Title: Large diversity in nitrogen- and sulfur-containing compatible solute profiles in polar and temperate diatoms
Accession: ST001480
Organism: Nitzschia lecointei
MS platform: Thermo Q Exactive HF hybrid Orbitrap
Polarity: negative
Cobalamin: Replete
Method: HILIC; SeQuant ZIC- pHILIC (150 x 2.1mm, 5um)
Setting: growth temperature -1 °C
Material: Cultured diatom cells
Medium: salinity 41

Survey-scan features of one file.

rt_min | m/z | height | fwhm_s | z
13.92 | 138.066 | 2.7e5 | 6 | -
13.92 | 97.040 | 2.6e5 | 13 | -
13.92 | 125.035 | 2.4e5 | 9 | -
13.92 | 202.073 | 2.0e5 | 15 | -
13.92 | 111.019 | 1.9e5 | 28 | -
13.92 | 114.055 | 1.8e5 | 7 | -
13.93 | 126.988 | 1.8e5 | 9 | -
13.95 | 61.002 | 6.9e5 | 4 | -
13.95 | 212.989 | 4.8e5 | 15 | -
13.95 | 61.010 | 1.6e5 | 19 | -
13.95 | 117.928 | 1.2e5 | 11 | -
13.97 | 133.013 | 1.9e5 | 35 | -
13.98 | 60.967 | 4.0e5 | 6 | -
13.98 | 61.027 | 3.5e5 | 36 | -
13.98 | 231.000 | 1.7e5 | 12 | -
13.98 | 294.994 | 1.6e5 | 9 | -
13.98 | 72.992 | 8.8e4 | 9 | -
14.00 | 118.998 | 1.5e5 | 15 | -
14.00 | 76.990 | 1.4e5 | 15 | -
14.01 | 149.008 | 2.2e5 | 17 | -
14.01 | 60.973 | 1.7e5 | 17 | -
14.03 | 68.013 | 5.3e5 | 10 | -
14.04 | 121.051 | 6.2e5 | 6 | -
14.04 | 163.062 | 4.3e5 | 10 | -
14.04 | 159.067 | 3.4e5 | 10 | -
14.04 | 144.056 | 3.0e5 | 9 | -
14.04 | 189.078 | 2.6e5 | 7 | -
14.04 | 198.078 | 2.4e5 | 8 | -
14.04 | 177.078 | 2.3e5 | 8 | -
14.04 | 172.062 | 2.3e5 | 8 | -
14.04 | 133.040 | 2.0e5 | 8 | -
14.04 | 85.028 | 1.5e5 | 34 | -
14.04 | 161.046 | 1.2e5 | 7 | -
14.04 | 134.071 | 1.0e5 | 7 | -
14.06 | 60.979 | 2.4e5 | 18 | -
14.06 | 113.023 | 7.4e4 | 6 | -
14.07 | 611.145 | 5.5e5 | 13 | -
14.07 | 118.040 | 5.4e5 | 9 | -
14.07 | 130.040 | 5.2e5 | 7 | -
14.07 | 92.024 | 5.1e5 | 10 | -
14.07 | 123.055 | 4.5e5 | 10 | -
14.07 | 157.051 | 4.4e5 | 10 | -
14.07 | 186.078 | 3.2e5 | 11 | -
14.07 | 147.067 | 2.7e5 | 12 | -
14.07 | 129.018 | 2.0e5 | 16 | -
14.07 | 173.009 | 2.0e5 | 22 | -
14.07 | 305.069 | 1.4e5 | 15 | -
14.07 | 173.083 | 1.4e5 | 6 | -
14.07 | 133.059 | 1.3e5 | 8 | -
14.07 | 116.933 | 8.2e4 | 10 | -
14.09 | 98.963 | 6.2e5 | 7 | -
14.09 | 90.009 | 3.1e5 | 7 | -
14.09 | 93.008 | 2.6e5 | 6 | -
14.09 | 146.072 | 1.8e5 | 12 | -
14.09 | 125.035 | 1.8e5 | 8 | -
14.09 | 310.855 | 1.3e5 | 12 | -
14.09 | 171.011 | 1.1e5 | 9 | -
14.09 | 554.124 | 1.1e5 | 7 | -
14.09 | 306.857 | 1.0e5 | 7 | -
14.10 | 312.856 | 1.4e5 | 18 | -
14.10 | 147.029 | 1.1e5 | 20 | -
14.12 | 65.013 | 7.1e5 | 9 | -
14.12 | 108.019 | 1.8e5 | 7 | -
14.12 | 96.976 | 1.6e5 | 6 | -
14.14 | 61.017 | 7.1e5 | 6 | -
14.14 | 61.018 | 5.6e5 | 6 | -
14.14 | 97.958 | 5.3e5 | 7 | -
14.14 | 174.937 | 2.9e5 | 6 | -
14.14 | 61.027 | 2.8e5 | 21 | -
14.14 | 97.963 | 1.5e5 | 7 | -
14.15 | 103.998 | 1.1e5 | 19 | -
14.17 | 114.935 | 1.9e5 | 31 | -
14.18 | 189.040 | 1.3e5 | 14 | -
14.18 | 115.039 | 1.1e5 | 5 | -
14.20 | 237.871 | 1.3e5 | 16 | -
14.20 | 238.870 | 1.2e5 | 13 | -
14.21 | 283.638 | 7.9e4 | 7 | -
14.23 | 60.869 | 5.9e5 | 19 | -
14.23 | 143.107 | 1.1e5 | 15 | -
14.24 | 213.074 | 1.6e5 | 5 | -
14.24 | 118.998 | 1.5e5 | 7 | -
14.26 | 146.024 | 9.8e4 | 14 | -
14.26 | 89.023 | 9.6e4 | 7 | -
14.26 | 132.983 | 8.9e4 | 5 | -
14.28 | 175.024 | 3.3e5 | 13 | -
14.28 | 114.935 | 1.6e5 | 4 | -
14.29 | 237.125 | 1.4e5 | 7 | -
14.31 | 97.958 | 5.1e5 | 4 | -
14.31 | 301.163 | 4.7e5 | 5 | -
14.31 | 96.976 | 1.8e5 | 13 | -
14.31 | 113.023 | 1.1e5 | 9 | -
14.32 | 121.029 | 1.9e5 | 54 | -
14.32 | 138.066 | 1.7e5 | 10 | -
14.32 | 64.000 | 1.5e5 | 11 | -
14.34 | 112.998 | 1.5e5 | 14 | -
14.34 | 141.001 | 1.2e5 | 51 | -
14.35 | 147.067 | 4.6e5 | 11 | -
14.35 | 66.009 | 3.8e5 | 8 | -
14.35 | 162.067 | 3.7e5 | 9 | -
14.35 | 65.997 | 3.2e5 | 9 | -
